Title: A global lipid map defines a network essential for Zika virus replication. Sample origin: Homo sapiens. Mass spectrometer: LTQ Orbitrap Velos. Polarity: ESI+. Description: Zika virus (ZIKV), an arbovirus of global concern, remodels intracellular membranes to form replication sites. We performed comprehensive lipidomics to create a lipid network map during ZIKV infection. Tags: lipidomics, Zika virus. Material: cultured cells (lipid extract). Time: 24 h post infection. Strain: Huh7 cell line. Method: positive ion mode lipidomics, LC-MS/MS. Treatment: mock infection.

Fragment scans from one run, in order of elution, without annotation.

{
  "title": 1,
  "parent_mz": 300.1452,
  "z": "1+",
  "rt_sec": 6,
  "mass": [283.1855, 282.1970, 240.9182, 241.9630, 258.1524, 260.0083, 256.0673, 104.0614, 240.1813, 255.2767, 179.0898, 169.0481, 182.0208, 277.0072, 136.0780, 155.1138],
  "relInt": [100, 85, 27, 15, 14, 14, 13, 11, 11, 8, 8, 8, 7, 6, 6, 5]
}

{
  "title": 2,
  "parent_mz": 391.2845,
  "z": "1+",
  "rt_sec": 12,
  "mass": [280.1702, 149.0313, 149.9356, 351.1907, 310.9286, 374.0278, 334.0490, 336.2274, 262.0016, 351.9973, 307.9492, 279.3204, 113.1076, 332.9470, 296.0406, 306.8517, 357.0212, 369.9728],
  "relInt": [100, 70, 59, 47, 46, 35, 29, 26, 24, 17, 17, 16, 16, 15, 13, 12, 11, 9]
}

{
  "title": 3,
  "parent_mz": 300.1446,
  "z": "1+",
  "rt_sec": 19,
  "mass": [283.2094, 282.2437, 240.0539, 219.2554, 269.1617, 244.1945, 286.1965, 148.1099, 242.8427, 238.1090, 146.1038, 216.1325, 229.0573, 102.1128, 265.2553, 258.7796, 198.9730, 242.0569],
  "relInt": [100, 60, 34, 31, 27, 21, 20, 19, 18, 17, 15, 10, 9, 8, 8, 7, 5, 5]
}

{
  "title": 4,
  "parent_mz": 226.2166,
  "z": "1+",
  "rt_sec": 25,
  "mass": [167.1408, 208.1462, 209.1278, 95.1227, 184.1685, 166.0758, 168.1840, 151.0811, 137.0379, 136.0983, 140.1286, 164.1102, 210.0899, 180.1656, 190.0763, 198.1020, 156.0620, 173.0717],
  "relInt": [100, 59, 59, 41, 36, 31, 28, 24, 19, 17, 12, 12, 11, 10, 8, 6, 6, 6]
}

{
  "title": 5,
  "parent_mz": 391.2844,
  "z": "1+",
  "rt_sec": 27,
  "mass": [149.0179, 280.1012, 279.2933, 167.0514, 150.0283, 333.1521, 334.1920, 306.9425, 310.1040, 335.0954, 310.9695, 308.0262, 378.2965, 274.9763, 375.2830, 319.1333, 114.0466, 331.1189],
  "relInt": [100, 54, 46, 45, 43, 37, 34, 22, 20, 19, 18, 16, 16, 16, 15, 14, 13, 13]
}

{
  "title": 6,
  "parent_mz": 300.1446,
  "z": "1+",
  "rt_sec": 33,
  "mass": [283.2569, 282.3154, 198.1669, 256.0182, 273.3370, 228.1913, 262.8601, 206.0717, 291.2068, 231.2351, 195.1764, 208.1577, 139.1464, 280.2632, 218.9883, 216.0702, 242.1966, 257.9710],
  "relInt": [100, 65, 24, 21, 18, 18, 14, 13, 12, 9, 9, 8, 8, 7, 6, 5, 4, 4]
}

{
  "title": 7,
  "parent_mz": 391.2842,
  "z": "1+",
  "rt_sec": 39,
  "mass": [280.1903, 374.2886, 149.0061, 311.0244, 279.2481, 375.1585, 307.8571, 351.0850, 166.9802, 330.3939, 333.0169, 335.1011, 329.2236, 369.1193, 332.0591, 309.9768, 261.1379, 306.9128],
  "relInt": [100, 59, 53, 46, 41, 38, 33, 31, 20, 20, 16, 16, 16, 13, 12, 12, 11, 11]
}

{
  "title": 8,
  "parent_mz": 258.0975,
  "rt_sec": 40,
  "mass": [240.1543, 241.1989, 199.7954, 138.1065, 171.0224, 59.0789, 190.2225, 212.2423, 216.9001, 185.1393, 189.1245, 215.2154, 222.9519, 162.1012, 195.9691, 176.0832],
  "relInt": [100, 47, 34, 20, 15, 14, 13, 10, 9, 9, 7, 7, 7, 5, 5, 4]
}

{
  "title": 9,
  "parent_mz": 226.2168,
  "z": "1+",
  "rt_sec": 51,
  "mass": [208.2434, 167.1899, 166.2114, 71.9715, 182.9594, 184.1631, 101.0850, 110.1214, 63.0958, 192.1868, 136.1491, 154.0501, 181.0779, 150.0811, 194.1543],
  "relInt": [100, 68, 63, 32, 19, 13, 12, 9, 9, 8, 8, 7, 7, 6, 5]
}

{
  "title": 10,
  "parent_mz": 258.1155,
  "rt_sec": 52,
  "mass": [240.2356, 241.0804, 184.1772, 235.1928, 197.9854, 151.9512, 185.1749, 214.9593, 174.0475, 187.1566, 223.2534, 200.9306, 124.1667, 130.1384, 142.1208, 197.0812],
  "relInt": [100, 50, 32, 28, 27, 23, 18, 17, 15, 13, 12, 8, 7, 7, 6, 6]
}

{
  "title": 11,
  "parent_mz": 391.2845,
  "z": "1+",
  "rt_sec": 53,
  "mass": [280.2432, 149.0651, 279.2280, 374.4606, 334.2265, 150.0360, 307.1060, 375.2881, 333.2023, 331.0884, 311.0264, 308.0482, 351.2129, 349.2434, 347.1612, 348.1761, 332.0068, 301.7003],
  "relInt": [100, 71, 56, 53, 39, 32, 31, 31, 27, 27, 26, 25, 23, 22, 22, 19, 18, 17]
}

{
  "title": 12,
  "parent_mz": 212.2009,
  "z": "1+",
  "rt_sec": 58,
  "mass": [153.1752, 195.1581, 86.1233, 194.1915, 141.1169, 180.2058, 176.2029, 123.8404, 127.1550, 149.1472, 155.1687, 136.1024, 165.0720],
  "relInt": [100, 44, 42, 36, 25, 10, 9, 6, 6, 5, 5, 4, 3]
}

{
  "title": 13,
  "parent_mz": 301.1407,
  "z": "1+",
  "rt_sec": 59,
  "mass": [301.1438, 128.9535, 240.2322, 218.8641, 204.9420, 258.7453, 158.8380, 222.1393],
  "relInt": [100, 2, 2, 1, 1, 1, 1, 1]
}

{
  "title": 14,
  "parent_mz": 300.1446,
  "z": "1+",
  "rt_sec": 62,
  "mass": [283.2885, 282.1571, 264.1920, 204.1886, 256.9609, 202.1947, 262.2094, 239.9564, 226.9021, 240.9363, 242.9226, 260.8564, 228.9834, 218.8507],
  "relInt": [100, 38, 13, 11, 11, 7, 6, 6, 5, 4, 4, 4, 3, 3]
}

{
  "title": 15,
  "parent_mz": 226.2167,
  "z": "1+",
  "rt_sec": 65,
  "mass": [208.2000, 209.1987, 168.0228, 140.8930, 123.1201, 140.0548, 150.1867, 166.0646, 81.1128, 129.0216, 87.0758, 193.2352, 157.1701, 145.0899, 149.1871, 113.0183, 112.1006, 191.2033],
  "relInt": [100, 26, 17, 16, 15, 14, 12, 11, 11, 9, 6, 6, 6, 5, 4, 4, 4, 4]
}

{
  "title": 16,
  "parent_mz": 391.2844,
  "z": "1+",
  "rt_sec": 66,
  "mass": [280.1847, 148.9506, 374.1588, 351.1559, 279.1802, 310.9882, 332.9183, 334.0854, 167.1635, 149.9940, 331.9613, 114.0578, 356.9194, 234.2096, 295.2620, 328.8505, 348.0681, 306.8907],
  "relInt": [100, 87, 68, 53, 48, 46, 45, 25, 25, 24, 23, 22, 21, 20, 18, 17, 17, 16]
}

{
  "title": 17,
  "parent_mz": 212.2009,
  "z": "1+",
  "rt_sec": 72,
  "mass": [153.0729, 194.1991, 154.1364, 141.0461, 152.1908, 136.1287, 58.0675, 178.0863, 139.9960, 125.0190, 176.0903, 141.9206, 123.1417],
  "relInt": [100, 36, 36, 24, 14, 5, 4, 4, 3, 3, 3, 3, 2]
}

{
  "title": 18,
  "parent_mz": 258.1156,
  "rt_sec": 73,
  "mass": [240.2823, 143.1495, 241.2742, 142.1787, 216.1273, 197.1807, 180.9026, 138.0710],
  "relInt": [100, 40, 27, 20, 12, 5, 5, 5]
}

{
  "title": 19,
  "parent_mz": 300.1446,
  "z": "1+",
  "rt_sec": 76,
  "mass": [283.0936, 259.0115, 282.3089, 240.1902, 241.2324, 237.1868, 258.1820, 255.1861, 185.2109, 226.0061, 204.8942, 233.9486, 265.1056, 245.1470, 284.9681, 212.0547, 144.9022, 242.0314],
  "relInt": [100, 29, 27, 23, 19, 19, 13, 13, 10, 10, 9, 9, 9, 9, 8, 8, 7, 7]
}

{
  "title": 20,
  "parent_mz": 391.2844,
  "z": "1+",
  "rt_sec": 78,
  "mass": [148.9663, 351.1138, 307.1704, 280.2312, 374.2029, 310.9207, 114.0764, 150.0593, 333.1491, 167.1273, 375.1621, 349.0570, 328.9547, 334.0535, 346.1117, 350.0882, 279.3108, 369.1980],
  "relInt": [100, 75, 66, 65, 57, 51, 50, 49, 47, 46, 32, 32, 31, 31, 29, 26, 26, 25]
}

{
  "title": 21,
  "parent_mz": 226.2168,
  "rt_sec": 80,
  "mass": [208.1078, 168.1471, 194.1483, 126.1123, 209.1015, 100.0913, 192.1057, 150.0749, 138.1046, 111.0592, 201.8699, 141.1497, 183.0937, 107.9350, 129.1662],
  "relInt": [100, 20, 18, 15, 15, 13, 11, 10, 10, 8, 6, 6, 4, 4, 3]
}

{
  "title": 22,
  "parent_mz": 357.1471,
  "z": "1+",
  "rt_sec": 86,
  "mass": [339.1293, 297.9749, 297.1660, 191.0865, 313.1418, 320.3241, 255.1865, 298.9643, 257.1670, 296.0693, 321.0459, 138.9176, 274.9561, 115.1021, 272.2715, 231.1977, 334.2112, 281.1020],
  "relInt": [100, 60, 59, 49, 40, 34, 33, 32, 26, 18, 17, 15, 14, 12, 10, 10, 8, 8]
}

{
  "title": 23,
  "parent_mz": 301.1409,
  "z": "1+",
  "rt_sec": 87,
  "mass": [301.1434, 240.2318, 128.9532, 180.9026, 184.8882, 125.0910, 106.0610],
  "relInt": [100, 2, 1, 1, 1, 1, 1]
}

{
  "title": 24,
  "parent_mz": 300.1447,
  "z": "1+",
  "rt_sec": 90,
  "mass": [283.1925, 282.2562, 241.0345, 273.2827, 213.1934, 264.2899, 205.1190, 275.0863, 258.2600, 214.8664, 211.9387, 242.3000, 172.0398, 255.9082, 254.2407, 284.1525, 193.0871],
  "relInt": [100, 63, 31, 18, 15, 15, 14, 12, 10, 10, 8, 8, 6, 4, 4, 4, 3]
}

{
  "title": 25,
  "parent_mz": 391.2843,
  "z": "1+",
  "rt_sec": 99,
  "mass": [280.1419, 149.0708, 279.2815, 332.0323, 374.1437, 150.0642, 306.9877, 328.9547, 311.0617, 310.3329, 351.0797, 334.0160, 333.2276, 113.1460, 167.0171, 114.1125, 384.2353, 330.1944],
  "relInt": [100, 86, 68, 58, 56, 54, 50, 48, 45, 42, 36, 35, 31, 28, 26, 24, 21, 20]
}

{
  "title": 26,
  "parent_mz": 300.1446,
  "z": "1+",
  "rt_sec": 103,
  "mass": [282.2231, 283.2140, 258.0104, 240.1343, 283.8411, 272.2961, 129.0832, 241.0320, 199.0745, 239.1549, 213.0310, 252.0976, 195.1746, 243.0078, 165.0262, 268.2031, 218.9158, 230.1061],
  "relInt": [100, 88, 39, 37, 27, 22, 19, 19, 15, 14, 14, 12, 9, 8, 8, 8, 7, 7]
}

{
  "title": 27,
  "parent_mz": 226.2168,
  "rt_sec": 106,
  "mass": [208.1603, 166.1688, 168.2098, 185.0671, 191.0339, 129.1434, 170.1733, 149.8612, 202.1263, 155.1999],
  "relInt": [100, 28, 9, 9, 8, 8, 6, 5, 3, 2]
}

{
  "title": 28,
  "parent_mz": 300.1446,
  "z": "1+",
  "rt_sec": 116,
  "mass": [283.1605, 282.3523, 172.1823, 216.0826, 241.1352, 123.8927, 169.2134, 200.2474, 256.9652, 242.0592, 256.0942, 222.2239, 243.0924, 116.0929, 264.2148, 187.2162, 202.2234, 226.2628],
  "relInt": [100, 45, 20, 18, 16, 16, 12, 10, 10, 7, 7, 5, 5, 5, 5, 4, 3, 3]
}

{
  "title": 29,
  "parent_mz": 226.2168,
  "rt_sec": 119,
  "mass": [208.1941, 167.1510, 141.1326, 168.1150, 135.9995, 209.2470, 154.1651, 210.1408, 124.1611, 152.1295, 156.1780, 172.8554, 157.1238, 193.1323],
  "relInt": [100, 81, 47, 34, 21, 20, 16, 13, 8, 7, 6, 6, 5, 5]
}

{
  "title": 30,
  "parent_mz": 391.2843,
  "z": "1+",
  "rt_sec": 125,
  "mass": [375.1400, 150.0179, 280.2651, 149.0248, 374.0915, 310.9057, 279.2414, 384.3709, 333.1536, 334.9786, 167.0307, 330.1498, 328.8340, 334.1396, 348.0094, 373.0084, 350.2770, 306.9990],
  "relInt": [100, 96, 92, 91, 88, 79, 57, 50, 46, 25, 23, 19, 18, 18, 18, 18, 17, 17]
}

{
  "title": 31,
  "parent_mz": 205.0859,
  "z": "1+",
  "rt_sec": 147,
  "mass": [205.0898, 162.1277, 163.0775, 107.1309, 94.1316, 182.8580, 174.1798, 125.9480],
  "relInt": [100, 31, 22, 19, 19, 19, 18, 17]
}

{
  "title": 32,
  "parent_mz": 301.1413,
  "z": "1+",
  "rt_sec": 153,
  "mass": [283.2223, 218.9788, 284.2019, 245.1920, 259.1530, 240.2776, 211.1396, 255.2952, 250.1676, 243.0828, 228.0976, 257.2360, 258.2236, 241.3056, 200.1308, 145.1081, 150.9881, 205.1866],
  "relInt": [100, 56, 49, 30, 27, 22, 20, 20, 20, 18, 17, 13, 12, 12, 11, 11, 11, 9]
}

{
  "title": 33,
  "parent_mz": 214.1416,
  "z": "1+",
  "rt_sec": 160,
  "mass": [196.1248, 158.1213, 155.0108, 154.1353, 108.0611, 171.1207, 173.1783, 185.0227, 140.8334, 139.9753],
  "relInt": [100, 26, 24, 16, 16, 13, 11, 11, 9, 5]
}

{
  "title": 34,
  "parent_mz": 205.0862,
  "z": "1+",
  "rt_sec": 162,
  "mass": [149.0504, 162.1039, 163.1471, 145.1708, 158.1069],
  "relInt": [100, 17, 16, 5, 4]
}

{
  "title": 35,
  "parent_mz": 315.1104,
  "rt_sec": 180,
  "mass": [297.1025, 298.2902, 257.1100, 283.1218, 269.1918, 255.2286, 277.7682, 203.0420, 187.1083, 111.0937, 261.1319, 219.0948, 234.0981, 151.0141, 270.7183, 263.2715, 241.8001, 280.2678],
  "relInt": [100, 72, 69, 61, 51, 41, 40, 40, 33, 28, 26, 24, 22, 21, 20, 18, 15, 13]
}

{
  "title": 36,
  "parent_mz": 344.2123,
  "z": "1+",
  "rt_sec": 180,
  "mass": [344.2123, 128.9534, 329.1886, 262.8992, 104.9925, 280.9087, 262.9822, 173.1077, 318.8961, 173.0785, 330.1884, 258.8022],
  "relInt": [100, 15, 12, 5, 3, 2, 2, 2, 1, 1, 1, 1]
}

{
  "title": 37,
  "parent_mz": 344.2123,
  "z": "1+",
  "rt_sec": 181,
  "mass": [327.2448, 326.1887, 262.9330, 300.0571, 259.1108, 330.2487, 329.1707, 202.2375, 308.1067, 287.0240, 286.2788, 258.1489, 226.1822, 180.1896, 139.8747, 262.2391, 221.1217, 328.1036],
  "relInt": [100, 35, 27, 25, 22, 17, 15, 12, 11, 10, 9, 8, 7, 7, 6, 5, 5, 5]
}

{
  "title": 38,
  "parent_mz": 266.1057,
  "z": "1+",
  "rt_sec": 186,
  "mass": [181.0077, 249.1944, 207.1924, 194.2088, 166.2074, 180.2143, 152.1712, 176.2072, 154.0807, 208.1090, 151.1603, 223.0789, 225.1360, 219.2787, 179.1190, 139.8230, 126.0654, 204.9996],
  "relInt": [100, 73, 72, 51, 49, 23, 19, 18, 16, 11, 11, 10, 10, 10, 10, 9, 8, 8]
}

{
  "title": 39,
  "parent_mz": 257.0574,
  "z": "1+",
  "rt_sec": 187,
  "mass": [159.1118, 239.2430, 240.2564, 173.1637, 229.2002, 199.2100, 136.9294, 131.1331, 169.1853, 213.0698, 187.1883, 195.1166, 201.1837, 126.1478, 191.1086],
  "relInt": [100, 81, 16, 14, 11, 8, 8, 5, 4, 4, 3, 2, 2, 2, 2]
}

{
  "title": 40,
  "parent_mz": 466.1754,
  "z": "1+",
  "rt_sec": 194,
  "mass": [449.1388, 448.1623, 457.4591, 385.0346, 410.0327, 411.1286, 381.0794, 384.1143, 407.2761, 323.1819, 408.1920, 430.0277, 406.1416, 424.0455, 409.0484, 322.2347],
  "relInt": [100, 22, 14, 12, 6, 6, 6, 5, 4, 4, 4, 3, 3, 3, 2, 2]
}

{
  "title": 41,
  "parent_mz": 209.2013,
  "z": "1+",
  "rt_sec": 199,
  "mass": [149.1163, 139.1729, 167.0073, 182.1673, 181.1088, 167.8285, 133.0859, 137.0286, 103.0750, 128.1670, 86.9746],
  "relInt": [100, 95, 93, 55, 19, 13, 7, 6, 5, 5, 3]
}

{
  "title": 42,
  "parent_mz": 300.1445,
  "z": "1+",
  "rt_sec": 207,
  "mass": [283.1914, 282.1900, 240.9502, 256.2644, 149.9418, 202.9998, 258.2167, 227.9302, 258.9516, 238.1690, 242.1590, 83.1020, 161.0635, 269.0404, 194.0727, 272.9710, 285.1267, 153.1149],
  "relInt": [100, 91, 27, 27, 21, 19, 17, 14, 11, 9, 9, 8, 8, 8, 8, 7, 7, 7]
}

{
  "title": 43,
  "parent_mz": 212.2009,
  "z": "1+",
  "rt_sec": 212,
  "mass": [194.2306, 153.9759, 180.1423, 123.1569, 71.1040, 156.0788, 84.1208, 147.9778, 127.0324, 112.1048, 110.1125],
  "relInt": [100, 91, 43, 33, 20, 19, 18, 11, 10, 9, 9]
}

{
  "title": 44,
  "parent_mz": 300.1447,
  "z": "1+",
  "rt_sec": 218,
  "mass": [283.1097, 282.0804, 240.1011, 240.8653, 258.0051, 292.0703, 180.9823, 243.0161, 148.0538, 84.1064, 165.0170, 204.7862, 255.1920, 242.0783, 260.0198, 200.9102, 203.1336, 285.0363],
  "relInt": [100, 73, 24, 22, 20, 18, 14, 14, 12, 9, 8, 8, 8, 7, 7, 6, 6, 5]
}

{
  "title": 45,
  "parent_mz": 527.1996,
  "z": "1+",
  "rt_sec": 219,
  "mass": [444.9521, 469.2368, 509.1007, 468.2992, 428.9845, 482.8771, 509.9229, 467.4267, 426.9396, 501.4972, 445.6902, 469.8931, 447.2134, 465.0024, 269.1554, 410.7885, 297.0798, 387.0634],
  "relInt": [100, 78, 63, 53, 49, 45, 36, 21, 21, 19, 18, 18, 18, 17, 17, 17, 16, 16]
}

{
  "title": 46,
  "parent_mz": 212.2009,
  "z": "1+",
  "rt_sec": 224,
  "mass": [194.2043, 195.1556, 141.1854, 154.1942, 127.1664, 149.1158, 135.1177, 155.1895, 122.0661],
  "relInt": [100, 63, 53, 43, 21, 10, 7, 4, 3]
}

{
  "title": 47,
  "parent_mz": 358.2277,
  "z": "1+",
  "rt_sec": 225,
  "mass": [358.2278, 128.9535, 294.1794, 160.1362, 280.1056],
  "relInt": [100, 3, 1, 1, 1]
}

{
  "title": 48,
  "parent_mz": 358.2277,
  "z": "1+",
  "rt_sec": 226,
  "mass": [299.9966, 241.0932, 301.0066, 273.9026, 275.9530, 305.6785, 340.1610, 340.9523, 181.0571, 296.9878, 286.1765, 295.0992, 272.9496, 323.3091, 259.1451, 302.1089, 215.1343, 203.0102],
  "relInt": [100, 87, 72, 65, 42, 41, 40, 40, 33, 32, 28, 22, 22, 19, 18, 16, 11, 10]
}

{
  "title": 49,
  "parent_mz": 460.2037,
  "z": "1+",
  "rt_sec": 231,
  "mass": [312.1510, 442.1119, 375.1364, 443.3246, 402.1908, 313.0619, 418.2164, 397.9892, 390.0582, 357.2445, 378.8068, 444.2346, 403.1610, 361.0560, 413.8228, 400.0355, 416.9718, 358.9712],
  "relInt": [100, 56, 35, 32, 16, 14, 13, 13, 12, 9, 8, 8, 7, 7, 7, 6, 6, 6]
}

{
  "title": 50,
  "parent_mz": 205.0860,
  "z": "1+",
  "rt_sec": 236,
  "mass": [149.0542, 143.9549, 161.1642, 145.0700, 147.1439],
  "relInt": [100, 12, 12, 10, 4]
}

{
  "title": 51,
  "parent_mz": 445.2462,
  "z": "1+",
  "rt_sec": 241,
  "mass": [429.0742, 386.9832, 427.1644, 362.9297, 385.1738, 386.1018, 404.8590, 428.0561, 361.1978, 360.0342, 401.6577, 342.9664, 417.3605, 413.1046, 436.5199, 344.1419, 287.0530, 238.2002],
  "relInt": [100, 23, 18, 14, 12, 10, 9, 9, 8, 7, 5, 4, 3, 3, 3, 3, 3, 3]
}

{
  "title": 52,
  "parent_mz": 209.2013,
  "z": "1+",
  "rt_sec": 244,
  "mass": [191.1877, 167.1141, 148.9399, 139.1661, 182.2361, 150.9911, 183.2356, 135.0035, 123.1123, 150.1182, 112.0299, 165.1817, 152.9800, 173.2101, 109.0033, 111.0970, 120.9492, 163.0246],
  "relInt": [100, 79, 66, 54, 44, 37, 28, 18, 14, 14, 10, 9, 8, 7, 7, 6, 6, 6]
}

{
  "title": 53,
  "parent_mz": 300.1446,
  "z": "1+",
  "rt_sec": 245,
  "mass": [282.2238, 283.2809, 254.1480, 239.9742, 157.1494, 268.0118, 258.0194, 200.1232, 222.1443, 199.2531, 220.2647, 190.1653, 274.1687, 227.0882, 148.0975, 219.0827, 284.1660, 189.0544],
  "relInt": [100, 35, 32, 24, 16, 15, 13, 10, 10, 9, 8, 7, 7, 7, 7, 6, 5, 3]
}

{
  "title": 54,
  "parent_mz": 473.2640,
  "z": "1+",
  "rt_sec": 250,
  "mass": [417.2281, 415.0671, 455.3377, 416.3179, 456.2717, 465.3068, 357.2305, 413.1846, 361.1909, 371.1434, 446.9216, 289.3081, 418.4398, 464.4596, 391.3253, 207.7602, 435.0862, 399.3212],
  "relInt": [100, 40, 19, 18, 14, 13, 12, 10, 9, 5, 5, 5, 4, 4, 4, 4, 4, 4]
}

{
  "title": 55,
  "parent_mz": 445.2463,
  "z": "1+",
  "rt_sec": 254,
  "mass": [429.0757, 387.0281, 428.4421, 384.9835, 409.0706, 362.9853, 427.1843, 359.9184, 400.9714, 346.2889, 333.1245, 360.8372, 385.8982, 439.9417, 341.0316, 411.0338, 419.8666, 326.9332],
  "relInt": [100, 23, 21, 20, 14, 13, 12, 10, 10, 7, 7, 5, 5, 4, 4, 4, 4, 4]
}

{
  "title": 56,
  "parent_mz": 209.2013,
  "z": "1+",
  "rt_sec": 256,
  "mass": [191.0624, 182.2012, 149.1083, 139.1374, 167.0973, 152.1623, 109.0911, 150.1437, 195.1009, 151.1720, 163.1538, 192.1920, 168.1716, 124.9440, 81.0909],
  "relInt": [100, 45, 32, 18, 12, 9, 9, 6, 5, 5, 4, 4, 4, 3, 2]
}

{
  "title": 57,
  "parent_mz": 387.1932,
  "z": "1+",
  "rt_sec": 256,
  "mass": [331.1303, 387.1932, 175.0152, 231.0779, 275.0677, 128.9537],
  "relInt": [100, 13, 11, 9, 8, 4]
}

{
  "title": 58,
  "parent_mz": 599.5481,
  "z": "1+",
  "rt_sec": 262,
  "mass": [487.3976, 460.3736, 599.5439, 488.3812, 486.4033, 348.3000, 461.3575, 140.0874, 546.7922],
  "relInt": [100, 60, 32, 15, 13, 7, 7, 6, 4]
}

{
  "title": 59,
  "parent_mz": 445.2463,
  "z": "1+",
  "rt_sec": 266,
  "mass": [429.1388, 387.0197, 427.0737, 389.1827, 428.3181, 360.9173, 362.9268, 359.8674, 385.0502, 382.9861, 424.9683, 402.0135, 118.9474, 313.2930, 289.0778, 430.7228, 417.2134, 401.0213],
  "relInt": [100, 27, 17, 17, 14, 13, 12, 11, 9, 5, 5, 4, 4, 3, 3, 3, 3, 3]
}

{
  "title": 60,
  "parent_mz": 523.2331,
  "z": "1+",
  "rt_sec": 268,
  "mass": [465.3256, 505.3771, 438.9515, 463.0721, 335.2220, 447.4444, 242.1727, 467.2643, 470.0255, 479.0064, 276.8932, 463.9582, 481.0573, 440.9559, 439.9289, 211.2645, 256.2904, 419.8491],
  "relInt": [100, 26, 11, 10, 7, 7, 6, 5, 5, 5, 5, 5, 5, 5, 5, 5, 4, 4]
}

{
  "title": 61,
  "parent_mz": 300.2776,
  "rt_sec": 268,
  "mass": [300.2776, 140.1434, 263.7334, 291.7650],
  "relInt": [100, 27, 15, 2]
}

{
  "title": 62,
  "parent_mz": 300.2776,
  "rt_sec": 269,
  "mass": [140.1433, 263.9239, 292.0980, 141.0790, 282.1382, 244.2354, 283.2666],
  "relInt": [100, 50, 14, 5, 4, 4, 3]
}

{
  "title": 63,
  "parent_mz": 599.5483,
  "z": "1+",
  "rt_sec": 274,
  "mass": [487.4266, 460.4000, 488.4178, 486.4321, 461.4573, 348.3266, 140.0885, 374.2730],
  "relInt": [100, 65, 14, 10, 8, 6, 5, 3]
}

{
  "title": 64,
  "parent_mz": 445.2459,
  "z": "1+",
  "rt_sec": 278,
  "mass": [429.2041, 387.1502, 427.3099, 362.8985, 385.0789, 436.7946, 415.0858, 378.2499, 389.2684, 403.0688, 284.9838, 200.2374, 307.1038, 368.7349, 367.4441, 147.0723, 358.2467, 116.9912],
  "relInt": [100, 96, 65, 52, 46, 45, 23, 19, 18, 16, 14, 14, 12, 11, 10, 9, 9, 9]
}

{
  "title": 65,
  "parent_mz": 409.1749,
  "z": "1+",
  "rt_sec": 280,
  "mass": [391.0996, 326.8141, 351.0114, 348.9750, 350.0399, 365.1626, 377.0988, 288.2428, 293.1078, 399.8318, 353.1744, 307.3403, 366.2266, 361.1816, 137.1395, 271.2495, 351.8481, 333.2146],
  "relInt": [100, 55, 51, 33, 26, 26, 23, 19, 19, 19, 18, 18, 17, 16, 16, 13, 13, 11]
}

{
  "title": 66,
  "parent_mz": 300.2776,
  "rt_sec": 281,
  "mass": [140.1010, 263.9810, 291.6833, 282.2943, 241.1101, 240.2471, 292.3263, 283.3463, 256.2202, 242.1223, 258.3005, 113.1262],
  "relInt": [100, 59, 12, 11, 8, 7, 6, 6, 3, 3, 2, 2]
}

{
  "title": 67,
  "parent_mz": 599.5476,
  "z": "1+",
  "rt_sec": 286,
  "mass": [487.3825, 460.3576, 599.5418, 488.3556, 537.3187, 486.3502, 461.4673, 348.2700, 543.1133, 140.0826, 516.9887, 374.2856, 582.0872, 515.0515],
  "relInt": [100, 65, 35, 17, 16, 12, 9, 8, 7, 4, 4, 3, 3, 2]
}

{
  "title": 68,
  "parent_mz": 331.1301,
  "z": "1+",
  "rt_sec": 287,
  "mass": [275.0980, 313.1737, 253.0085, 175.0482, 231.2228, 247.0117, 273.1958, 272.0216, 255.1224, 285.2465, 315.1443, 257.1937, 271.2597, 177.0828, 313.9514, 288.2414, 203.0459, 135.1383],
  "relInt": [100, 75, 58, 48, 38, 37, 36, 25, 20, 19, 18, 17, 17, 16, 16, 13, 11, 11]
}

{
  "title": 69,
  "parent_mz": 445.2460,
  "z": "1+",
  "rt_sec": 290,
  "mass": [429.1327, 427.0500, 363.0421, 400.9659, 387.1183, 333.0757, 384.9794, 419.0391, 341.1418, 361.0245, 428.2284, 402.0595, 359.9476, 437.0463, 301.1850, 364.1790, 183.0201, 430.8343],
  "relInt": [100, 25, 17, 14, 10, 10, 8, 7, 7, 7, 7, 7, 5, 5, 4, 4, 4, 3]
}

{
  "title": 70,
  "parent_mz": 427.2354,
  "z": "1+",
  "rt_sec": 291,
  "mass": [269.2139, 369.0728, 408.8607, 345.0738, 409.8146, 418.9770, 367.0438, 383.0663, 129.1620, 343.0166, 340.7671, 315.2605, 287.2671, 353.1530, 258.7836, 279.1330, 334.3046, 367.9174],
  "relInt": [100, 30, 27, 24, 20, 19, 14, 13, 12, 12, 11, 10, 10, 8, 8, 7, 6, 6]
}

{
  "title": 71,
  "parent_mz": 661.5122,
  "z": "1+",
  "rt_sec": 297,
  "mass": [522.3617, 643.5125, 474.3831, 549.3839, 587.4463, 614.4915],
  "relInt": [100, 64, 17, 7, 5, 2]
}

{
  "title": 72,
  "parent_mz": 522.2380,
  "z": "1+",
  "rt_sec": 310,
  "mass": [449.1291, 505.2946, 504.5245, 473.1433, 461.7408, 514.3976, 466.2232, 513.6591, 465.1864, 440.1091, 463.6776, 303.2179, 495.9536, 486.5675, 503.7495, 462.5124, 437.0371, 502.3201],
  "relInt": [100, 41, 21, 17, 15, 13, 12, 11, 8, 7, 5, 5, 4, 4, 4, 4, 4, 4]
}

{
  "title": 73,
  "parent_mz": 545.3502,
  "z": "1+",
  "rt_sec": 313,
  "mass": [498.4179, 485.2108, 463.0982, 502.7757, 488.9960, 501.1829, 478.7071, 341.3691, 486.5774, 406.1160, 495.1350, 378.1812, 473.4672, 348.3629, 459.8840, 443.9461, 481.1292, 513.4746],
  "relInt": [100, 64, 64, 56, 55, 53, 48, 45, 44, 43, 43, 37, 37, 35, 35, 28, 24, 22]
}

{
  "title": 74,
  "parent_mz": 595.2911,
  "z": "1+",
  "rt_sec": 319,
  "mass": [481.1747, 117.0100, 425.1124, 539.2267, 128.9536, 565.1523, 194.9931, 147.0817, 182.7920, 186.9419, 240.9088],
  "relInt": [100, 31, 19, 9, 4, 4, 3, 3, 2, 2, 2]
}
